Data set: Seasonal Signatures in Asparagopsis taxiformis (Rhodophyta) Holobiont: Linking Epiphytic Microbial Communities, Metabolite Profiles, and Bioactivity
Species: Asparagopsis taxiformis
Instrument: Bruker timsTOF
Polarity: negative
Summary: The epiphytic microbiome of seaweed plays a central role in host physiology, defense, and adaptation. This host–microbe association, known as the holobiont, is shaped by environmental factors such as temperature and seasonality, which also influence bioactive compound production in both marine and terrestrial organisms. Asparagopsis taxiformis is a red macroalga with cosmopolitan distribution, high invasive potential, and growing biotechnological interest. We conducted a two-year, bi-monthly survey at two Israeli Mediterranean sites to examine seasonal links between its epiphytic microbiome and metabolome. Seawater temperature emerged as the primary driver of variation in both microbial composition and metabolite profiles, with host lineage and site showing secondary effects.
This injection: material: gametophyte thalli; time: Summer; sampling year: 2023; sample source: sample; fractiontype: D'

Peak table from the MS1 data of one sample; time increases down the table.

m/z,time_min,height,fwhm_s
680.5076,5.84,4.4e3,8
264.8195,5.84,4.3e3,10
384.7405,5.84,4.1e3,10
686.5029,5.84,3.9e3,8
262.8220,5.84,3.6e3,12
210.8877,5.84,2.8e3,12
710.5003,5.84,2.8e3,20
382.7432,5.84,2.7e3,10
628.6961,5.84,2.4e3,12
676.4962,5.84,2.3e3,10
574.5691,5.84,2.3e3,12
576.5672,5.84,2.3e3,8
926.3442,5.84,2.1e3,7
145.0145,5.84,2.0e3,22
338.7695,5.84,1.9e3,9
262.8387,5.84,1.9e3,7
578.6620,5.84,1.8e3,7
340.7684,5.84,1.8e3,8
342.7491,5.84,1.6e3,20
166.8977,5.84,1.5e3,23
164.8993,5.84,1.5e3,20
509.6531,5.84,1.5e3,8
446.8601,5.87,4.7e3,8
338.7530,5.87,3.4e3,19
580.6626,5.87,1.9e3,8
670.4938,5.87,1.6e3,12
511.6504,5.87,1.6e3,8
391.7247,5.90,3.0e3,6
504.6802,5.90,3.0e3,5
418.7610,5.90,2.7e3,8
292.8460,5.90,1.8e3,136
338.8514,5.92,5.7e3,7
342.8478,5.92,4.0e3,8
420.7589,5.92,2.9e3,12
290.8481,5.92,2.0e3,131
644.6051,5.92,1.7e3,11
260.8425,5.92,1.2e3,8
600.4983,5.94,4.7e3,6
598.5008,5.94,4.3e3,5
602.4968,5.94,3.9e3,5
310.8392,5.94,3.7e3,8
578.5956,5.94,2.8e3,9
576.5966,5.94,1.6e3,6
648.6012,5.94,1.6e3,9
316.8051,5.96,3.0e3,7
580.5924,5.96,2.7e3,10
552.6788,5.96,2.3e3,7
318.8029,5.96,2.1e3,6
550.6816,5.96,1.9e3,6
554.6780,5.96,1.5e3,9
167.1081,5.98,4.8e3,7
582.6722,5.98,3.5e3,6
303.8445,5.98,2.8e3,7
584.6707,5.98,2.2e3,5
580.6742,5.98,2.1e3,7
456.6943,5.98,2.0e3,5
538.6193,5.98,1.8e3,5
714.4965,6.00,4.3e3,7
768.4242,6.00,2.6e3,10
438.6830,6.00,2.5e3,6
772.4196,6.00,2.3e3,8
536.6215,6.00,2.3e3,5
582.5901,6.00,1.8e3,9
732.5214,6.00,1.3e3,11
400.7500,6.00,1.2e3,11
766.4257,6.00,1.1e3,5
668.5053,6.02,5.0e3,7
712.4992,6.02,4.9e3,7
664.5088,6.02,4.8e3,5
770.4215,6.02,3.1e3,10
716.4971,6.02,2.2e3,5
396.8124,6.02,1.8e3,62
730.5245,6.02,1.7e3,18
728.5244,6.02,1.6e3,17
140.9380,6.02,1.5e3,10
584.5873,6.02,1.4e3,9
124.9244,6.04,5.0e3,9
616.5933,6.04,2.7e3,11
614.5956,6.04,2.5e3,7
374.7113,6.04,2.0e3,48
278.8305,6.04,1.8e3,8
282.8263,6.04,1.8e3,7
398.8106,6.04,1.7e3,46
140.9194,6.04,1.4e3,14
482.6733,6.04,1.4e3,5
138.8753,6.04,1.3e3,9
510.6693,6.06,5.5e3,7
512.6662,6.06,5.3e3,6
530.5518,6.06,5.1e3,14
524.5575,6.06,4.0e3,13
508.6712,6.06,3.7e3,7
520.6546,6.06,2.0e3,9
604.5770,6.08,4.8e3,6
195.1392,6.08,4.4e3,6
602.5777,6.08,4.0e3,7
578.5374,6.08,3.4e3,5
606.5748,6.08,3.4e3,6
370.7163,6.08,3.3e3,5
780.5383,6.08,2.0e3,10
532.5498,6.08,2.0e3,10
506.6728,6.08,1.7e3,5
570.5465,6.08,1.5e3,5
784.5348,6.10,5.9e3,7
782.5373,6.10,5.2e3,7
786.5339,6.10,4.5e3,7
644.4891,6.10,4.5e3,6
650.4825,6.10,4.4e3,5
756.5399,6.10,3.6e3,7
754.5429,6.10,2.8e3,7
758.5383,6.10,2.2e3,12
788.5315,6.10,2.0e3,10
421.8010,6.12,3.7e3,6
695.6387,6.12,3.7e3,10
693.6417,6.12,3.5e3,7
218.9314,6.12,2.9e3,5
613.7148,6.12,2.2e3,5
248.7563,6.12,2.2e3,15
566.6775,6.12,1.4e3,14
252.7520,6.14,5.8e3,12
419.8025,6.14,4.1e3,6
408.6723,6.14,3.6e3,6
670.5719,6.14,2.4e3,5
568.6748,6.14,1.9e3,15
569.5113,6.14,1.6e3,7
732.9404,6.16,5.7e3,12
668.5737,6.16,3.6e3,7
620.5881,6.16,3.4e3,5
622.5858,6.16,2.5e3,7
618.5913,6.16,2.2e3,33
702.4960,6.16,2.1e3,5
328.8804,6.16,1.9e3,83
686.5166,6.16,1.4e3,5
700.4981,6.19,5.0e3,7
590.5927,6.19,4.4e3,10
690.5079,6.19,3.4e3,5
684.5146,6.19,1.7e3,8
142.9173,6.19,1.6e3,40
566.5093,6.21,4.5e3,10
318.8296,6.21,3.7e3,6
578.4975,6.21,3.6e3,10
534.7073,6.21,3.0e3,6
298.8215,6.21,2.8e3,7
536.7053,6.21,2.5e3,6
254.7497,6.21,2.2e3,9
718.5073,6.21,1.7e3,8
716.5074,6.21,1.4e3,11
622.4882,6.23,5.5e3,10
206.1555,6.23,5.3e3,7
259.1920,6.23,3.1e3,41
240.8334,6.23,2.9e3,6
420.7582,6.23,2.3e3,6
242.8313,6.23,2.0e3,7
720.5073,6.23,1.4e3,7
600.5803,6.26,3.2e3,7
522.6696,6.26,1.9e3,10
292.1925,6.28,4.4e3,7
636.4998,6.28,2.8e3,21
638.4972,6.28,2.2e3,16
524.5498,6.33,4.6e3,6
522.5507,6.33,4.1e3,6
456.6403,6.33,3.5e3,5
594.6076,6.33,3.2e3,9
592.6084,6.33,2.9e3,10
526.5479,6.33,2.5e3,5
504.8655,6.33,2.3e3,10
506.6603,6.33,2.0e3,5
596.6070,6.33,1.5e3,11
223.0288,6.35,4.0e3,5
254.9162,6.35,2.4e3,5
732.4599,6.35,2.3e3,11
734.4567,6.35,2.0e3,6
640.5963,6.35,1.9e3,16
394.8509,6.35,1.5e3,14
350.8711,6.35,1.5e3,20
714.4951,6.37,5.9e3,8
584.5850,6.37,4.7e3,6
586.5837,6.37,4.6e3,6
710.4989,6.37,3.8e3,8
716.4939,6.37,3.1e3,8
582.5874,6.37,2.2e3,5
542.6320,6.37,2.0e3,5
620.5609,6.37,1.7e3,5
421.6626,6.37,1.4e3,14
232.0441,6.39,4.7e3,7
624.5393,6.39,4.0e3,5
494.6282,6.39,3.7e3,7
752.4267,6.39,3.3e3,14
500.6220,6.39,3.3e3,6
582.5463,6.39,3.2e3,5
574.5531,6.39,3.2e3,8
626.5368,6.39,2.7e3,7
756.4233,6.39,2.2e3,13
241.2179,6.39,1.5e3,21
506.8327,6.39,1.4e3,27
630.5898,6.42,5.9e3,11
632.5873,6.42,5.4e3,17
628.5917,6.42,3.6e3,16
754.4242,6.42,3.4e3,14
634.5851,6.42,3.0e3,18
750.4263,6.42,2.5e3,15
358.7393,6.44,5.3e3,8
436.6669,6.44,4.2e3,5
524.5854,6.44,4.1e3,6
518.5914,6.44,3.6e3,5
330.7439,6.44,3.2e3,8
332.7418,6.44,3.2e3,6
362.7364,6.44,1.7e3,5
138.8753,6.44,1.4e3,21
206.8315,6.46,4.6e3,57
236.8785,6.46,3.1e3,8
234.8808,6.46,2.0e3,8
579.6547,6.47,5.1e3,6
581.6529,6.47,3.6e3,6
577.6567,6.47,3.4e3,6
762.4317,6.47,2.7e3,9
764.4288,6.47,2.5e3,8
394.7158,6.47,2.2e3,6
396.7132,6.47,2.2e3,7
712.5295,6.47,2.2e3,5
714.5263,6.47,2.1e3,5
277.1845,6.49,5.3e3,17
208.8295,6.49,4.4e3,53
764.4864,6.49,4.0e3,6
766.4837,6.49,3.6e3,7
762.4879,6.49,2.8e3,7
330.8410,6.49,1.8e3,74
846.3517,6.49,1.6e3,13
760.4901,6.49,1.6e3,7
419.6646,6.49,1.5e3,15
312.7733,6.49,1.4e3,16
710.4187,6.51,5.6e3,6
804.4397,6.51,4.2e3,7
590.5793,6.51,4.0e3,11
588.5804,6.51,3.4e3,7
814.4291,6.51,2.6e3,5
844.3520,6.51,2.1e3,26
842.3534,6.51,2.1e3,16
332.8389,6.51,1.8e3,79
618.5721,6.53,5.8e3,7
616.5747,6.53,5.6e3,7
614.5768,6.53,3.4e3,6
620.5706,6.53,3.3e3,6
188.9056,6.53,2.7e3,40
586.5996,6.53,1.8e3,11
626.5985,6.53,1.6e3,8
674.5169,6.55,5.3e3,11
672.5187,6.55,4.6e3,9
676.5141,6.55,4.2e3,11
338.7529,6.55,3.3e3,34
628.6792,6.55,2.2e3,5
678.5120,6.55,2.1e3,11
734.9551,6.55,1.8e3,10
670.5186,6.55,1.7e3,8
800.4133,6.55,1.5e3,12
310.7751,6.55,1.4e3,33
802.4117,6.55,1.4e3,6
594.6232,6.55,1.3e3,5
352.8670,6.57,4.4e3,6
356.8632,6.57,4.0e3,5
356.8260,6.57,3.0e3,5
718.8596,6.57,2.3e3,6
456.6755,6.57,1.6e3,6
374.7692,6.57,1.5e3,5
708.5016,6.59,2.3e3,5
271.2284,6.59,2.3e3,5
444.7119,6.61,5.6e3,5
434.6924,6.61,5.4e3,6
388.6865,6.61,5.2e3,5
430.6956,6.61,4.6e3,6
384.6909,6.61,4.5e3,6
682.4401,6.61,2.8e3,6
596.6536,6.61,2.6e3,12
212.8382,6.61,2.5e3,64
684.4383,6.61,2.4e3,5
730.4256,6.61,1.7e3,10
467.0911,6.63,4.3e3,7
402.6659,6.63,3.7e3,19
513.0784,6.63,3.2e3,9
466.6150,6.63,2.1e3,9
458.6913,6.66,5.9e3,8
454.6959,6.66,5.8e3,6
326.9243,6.66,5.6e3,17
425.1586,6.66,5.2e3,7
145.0508,6.66,4.8e3,7
228.8333,6.66,4.6e3,16
398.6699,6.66,4.3e3,16
431.1718,6.66,4.0e3,6
465.0925,6.66,3.6e3,9
297.1536,6.66,3.1e3,9
468.6127,6.66,2.2e3,6
244.8281,6.66,1.6e3,9
320.7591,6.66,1.5e3,16
210.8403,6.66,1.3e3,43
530.5786,6.69,5.6e3,14
526.5827,6.69,5.5e3,13
538.6188,6.69,5.4e3,8
536.6211,6.69,5.2e3,6
400.6681,6.69,5.2e3,17
463.6972,6.69,5.1e3,7
467.6923,6.69,5.1e3,7
330.9202,6.69,4.7e3,15
544.5678,6.69,3.5e3,6
480.5946,6.69,3.1e3,15
482.5921,6.69,2.8e3,13
230.8310,6.69,2.0e3,16
524.5848,6.69,1.8e3,13
478.5965,6.69,1.8e3,10
164.8997,6.69,1.6e3,7
103.0039,6.69,1.5e3,11
682.5202,6.69,1.4e3,6
246.8264,6.69,1.3e3,10
440.6804,6.71,5.6e3,7
428.6639,6.71,5.2e3,6
634.5054,6.71,4.2e3,10
632.5074,6.71,4.0e3,10
630.5092,6.71,2.4e3,10
636.5017,6.71,2.4e3,10
252.8331,6.71,2.3e3,6
160.9222,6.71,2.2e3,12
608.5070,6.71,2.0e3,15
610.5053,6.71,2.0e3,13
358.7581,6.71,2.0e3,6
340.7509,6.74,5.8e3,42
291.2005,6.74,5.8e3,9
730.5249,6.74,5.5e3,6
774.4459,6.74,5.1e3,6
728.5259,6.74,4.5e3,6
780.4399,6.74,4.5e3,6
762.4121,6.74,4.0e3,5
732.5224,6.74,3.9e3,6
760.4140,6.74,3.5e3,5
784.4328,6.74,2.0e3,5
764.4116,6.74,2.0e3,5
788.4268,6.74,1.8e3,5
180.8421,6.74,1.4e3,15
224.8760,6.74,1.3e3,15
142.9175,6.74,1.1e3,7
342.7492,6.76,3.1e3,32
786.4296,6.76,2.1e3,6
458.6734,6.76,2.0e3,33
734.8536,6.78,3.7e3,4
656.4936,6.78,3.5e3,17
736.8514,6.78,2.5e3,5
188.9056,6.78,2.0e3,12
658.4912,6.78,1.8e3,18
654.4962,6.79,2.1e3,14
642.6415,6.79,1.9e3,7
416.8445,6.79,1.6e3,11
322.7575,6.81,1.7e3,17
686.4990,6.83,3.8e3,6
482.6740,6.83,3.4e3,5
692.4929,6.83,3.4e3,6
167.1440,6.83,3.1e3,5
640.5738,6.83,3.0e3,5
394.7416,6.83,2.8e3,7
269.2131,6.83,2.7e3,8
642.5090,6.83,2.3e3,6
396.7401,6.83,2.1e3,6
480.6753,6.83,2.0e3,5
560.6702,6.83,1.8e3,5
178.8444,6.83,1.2e3,13
594.9646,6.85,4.4e3,6
374.7336,6.85,3.6e3,7
380.7242,6.85,3.5e3,5
514.6987,6.85,3.2e3,7
858.8365,6.85,2.4e3,15
512.7015,6.85,2.0e3,5
600.5887,6.85,1.6e3,5
591.0482,6.85,1.5e3,11
452.6625,6.87,5.4e3,5
586.5688,6.87,4.5e3,6
526.7362,6.87,4.0e3,6
450.6641,6.87,3.2e3,5
454.6609,6.87,3.1e3,5
588.5669,6.87,2.8e3,6
584.5706,6.87,2.8e3,6
528.7339,6.87,2.4e3,6
524.7381,6.87,2.3e3,6
352.8503,6.87,2.0e3,5
516.6972,6.87,1.8e3,8
394.8513,6.87,1.3e3,12
468.6459,6.89,5.6e3,20
1006.2842,6.89,4.2e3,7
1008.2830,6.89,3.6e3,5
908.3488,6.89,3.0e3,5
906.3503,6.89,3.0e3,5
606.6621,6.89,2.5e3,8
910.3474,6.89,2.4e3,5
523.0475,6.89,2.4e3,7
608.6603,6.89,2.3e3,8
464.6498,6.91,5.3e3,21
594.6559,6.91,4.8e3,5
598.6516,6.91,4.4e3,5
720.5062,6.91,1.7e3,7
246.9262,6.91,1.7e3,21
248.9234,6.91,1.7e3,9
1086.1935,6.93,4.7e3,8
1084.1955,6.93,4.1e3,6
1088.1911,6.93,3.9e3,6
346.7388,6.93,3.6e3,7
